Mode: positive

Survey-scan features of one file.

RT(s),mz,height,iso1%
526,321.317,3.3e3,-
527,166.104,5.1e3,-
528,810.587,2.7e3,-
529,810.596,2.5e3,-
530,312.326,9.1e3,23
530,236.073,3.9e3,-
531,217.107,5.9e3,-
531,220.026,5.0e3,-
531,664.464,2.4e3,-
532,419.316,2.4e3,-
532,441.297,4.5e3,29
533,706.535,2.3e3,43
534,520.508,8.8e3,41
534,560.504,4.9e3,34
538,444.337,2.8e3,-
539,229.142,5.4e3,-
540,393.212,8.9e3,-
540,280.098,7.5e3,-
540,312.326,7.2e3,-
540,316.933,7.1e3,-
540,310.312,7.0e3,-
540,167.992,4.6e3,-
540,132.054,3.9e3,-
540,318.925,2.4e3,-
540,179.065,2.4e3,-
540,225.197,2.2e3,-
541,733.554,5.2e3,-
541,188.957,3.1e3,-
541,706.535,2.1e3,-
541,361.233,2.3e3,34
541,166.105,4.9e3,-
541,190.958,2.6e3,-
541,230.141,2.0e3,-
544,166.107,4.7e3,-
545,806.563,6.3e3,-
545,189.114,2.2e3,-
548,444.337,2.3e3,-
548,270.275,2.1e3,-
549,359.237,2.9e3,-
549,354.282,2.1e3,37
550,229.142,4.7e3,-
551,189.114,2.2e3,-
552,405.256,5.9e3,-
552,270.279,2.4e3,-
553,794.605,2.1e3,47
554,217.104,5.4e3,-
555,229.139,5.5e3,-
556,236.073,3.2e3,18
556,359.244,3.1e3,-
556,229.142,5.2e3,-
557,166.106,5.1e3,-
557,807.571,2.1e3,-
557,450.286,2.0e3,-
557,768.587,2.6e3,50
558,270.282,2.3e3,-
559,229.139,5.3e3,-
559,236.073,3.3e3,-
559,413.262,2.3e3,-
560,703.572,2.5e3,-
562,102.091,3.1e3,-
563,361.233,2.6e3,-
563,703.578,2.5e3,-
563,405.256,7.3e3,-
564,703.570,2.3e3,-
564,236.073,3.6e3,19
565,754.536,2.0e3,-
565,229.139,5.8e3,-
565,235.043,2.3e3,-
566,230.144,2.0e3,-
566,359.243,3.5e3,-
567,405.256,7.6e3,-
567,190.105,2.0e3,-
568,218.148,2.0e3,-
568,625.389,3.0e3,-
569,229.142,5.7e3,-
570,280.097,6.6e3,-
570,167.993,5.8e3,-
570,140.998,3.6e3,-
570,382.314,3.3e3,-
570,166.987,2.8e3,-
570,179.063,2.4e3,-
570,225.199,2.3e3,-
571,359.238,4.7e3,-
571,703.574,3.1e3,-
571,783.568,2.2e3,-
571,218.151,2.2e3,-
572,359.243,3.9e3,-
572,279.092,8.4e3,-
572,220.023,4.9e3,16
573,406.263,2.5e3,17
573,569.365,3.6e3,31
573,553.630,2.7e3,-
574,494.312,2.4e3,-
575,413.271,2.3e3,-
575,190.106,2.2e3,-
577,217.104,8.2e3,-
577,235.043,2.4e3,-
578,532.387,5.6e3,-
578,725.554,2.3e3,-
579,444.329,2.9e3,31
